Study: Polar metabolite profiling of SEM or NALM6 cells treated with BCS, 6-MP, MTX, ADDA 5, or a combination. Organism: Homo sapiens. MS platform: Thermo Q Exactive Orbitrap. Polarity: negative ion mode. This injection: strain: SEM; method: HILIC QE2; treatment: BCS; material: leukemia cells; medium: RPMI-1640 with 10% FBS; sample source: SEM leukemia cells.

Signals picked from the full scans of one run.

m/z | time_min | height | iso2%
228.019 | 6.22 | 2.6e5 | -
372.026 | 6.22 | 2.6e5 | -
166.056 | 6.22 | 2.2e5 | -
395.180 | 6.24 | 7.4e5 | -
115.005 | 6.25 | 8.1e5 | -
348.029 | 6.25 | 4.6e5 | -
199.992 | 6.25 | 4.2e5 | -
395.046 | 6.25 | 3.1e5 | -
584.978 | 6.25 | 2.8e5 | -
306.846 | 6.25 | 2.6e5 | -
335.062 | 6.25 | 2.2e5 | -
288.975 | 6.25 | 1.9e5 | -
596.976 | 6.25 | 1.5e5 | -
395.173 | 6.27 | 1.7e6 | -
258.977 | 6.27 | 7.8e5 | -
394.765 | 6.27 | 6.5e5 | -
395.941 | 6.27 | 5.3e5 | -
257.876 | 6.27 | 5.3e5 | -
395.947 | 6.27 | 4.6e5 | -
372.958 | 6.27 | 3.1e5 | -
427.055 | 6.27 | 2.9e5 | -
426.938 | 6.27 | 1.8e6 | -
154.964 | 6.27 | 1.4e6 | -
258.091 | 6.27 | 1.4e6 | -
306.971 | 6.27 | 8.3e5 | -
277.975 | 6.27 | 7.9e5 | -
154.059 | 6.27 | 6.5e5 | -
373.022 | 6.27 | 6.4e5 | -
87.997 | 6.27 | 6.1e5 | -
307.129 | 6.27 | 5.0e5 | -
212.018 | 6.27 | 5.0e5 | -
234.985 | 6.27 | 4.8e5 | -
214.120 | 6.27 | 3.8e5 | -
123.010 | 6.27 | 3.8e5 | -
118.016 | 6.27 | 3.4e5 | -
365.054 | 6.27 | 3.1e5 | -
293.176 | 6.27 | 2.2e5 | -
168.014 | 6.27 | 2.2e5 | -
71.014 | 6.30 | 1.8e6 | -
226.997 | 6.30 | 1.7e6 | -
101.025 | 6.30 | 1.6e6 | -
208.987 | 6.30 | 7.6e5 | -
364.052 | 6.30 | 6.0e5 | -
394.908 | 6.30 | 3.7e5 | -
317.052 | 6.30 | 1.6e5 | -
87.009 | 6.32 | 1.9e6 | -
812.923 | 6.32 | 1.8e6 | -
192.024 | 6.32 | 8.4e5 | -
814.921 | 6.32 | 5.4e5 | -
214.010 | 6.32 | 4.1e5 | -
73.029 | 6.32 | 2.9e5 | -
369.002 | 6.32 | 2.8e5 | -
227.202 | 6.32 | 1.3e5 | -
130.024 | 6.34 | 1.6e6 | -
383.047 | 6.34 | 1.1e6 | -
124.990 | 6.34 | 1.1e6 | -
436.046 | 6.34 | 9.8e5 | -
151.982 | 6.34 | 9.1e5 | -
94.981 | 6.34 | 7.6e5 | -
798.943 | 6.34 | 1.6e5 | -
148.035 | 6.37 | 4.6e5 | -
538.013 | 6.37 | 3.0e5 | -
156.002 | 6.37 | 2.1e5 | -
309.993 | 6.37 | 2.0e5 | -
395.047 | 6.37 | 2.0e5 | -
605.003 | 6.39 | 2.2e5 | -
228.994 | 6.39 | 4.3e5 | -
152.986 | 6.39 | 3.7e5 | -
834.904 | 6.39 | 3.4e5 | -
608.976 | 6.39 | 2.6e5 | -
142.016 | 6.39 | 2.3e5 | -
198.987 | 6.39 | 2.1e5 | -
407.028 | 6.39 | 2.0e5 | -
589.993 | 6.39 | 1.9e5 | -
394.876 | 6.39 | 1.7e5 | -
95.014 | 6.39 | 1.7e5 | -
288.918 | 6.39 | 1.6e5 | -
411.047 | 6.39 | 1.3e5 | -
233.016 | 6.39 | 1.3e5 | -
165.042 | 6.42 | 1.6e6 | -
345.028 | 6.42 | 2.1e5 | -
232.008 | 6.42 | 1.5e5 | -
395.023 | 6.44 | 1.9e5 | -
289.038 | 6.44 | 4.6e5 | -
321.047 | 6.44 | 1.7e5 | -
274.890 | 6.44 | 1.3e5 | -
258.977 | 6.46 | 1.3e5 | -
537.009 | 6.47 | 1.1e6 | -
218.029 | 6.47 | 2.2e5 | -
319.003 | 6.47 | 2.2e5 | -
437.049 | 6.47 | 2.1e5 | -
426.955 | 6.47 | 1.3e5 | -
233.155 | 6.49 | 1.6e5 | -
761.970 | 6.49 | 6.0e5 | -
410.046 | 6.49 | 5.6e5 | -
425.004 | 6.49 | 3.7e5 | -
242.177 | 6.49 | 3.5e5 | -
428.932 | 6.49 | 2.2e5 | -
123.988 | 6.49 | 2.1e5 | -
220.008 | 6.49 | 1.9e5 | -
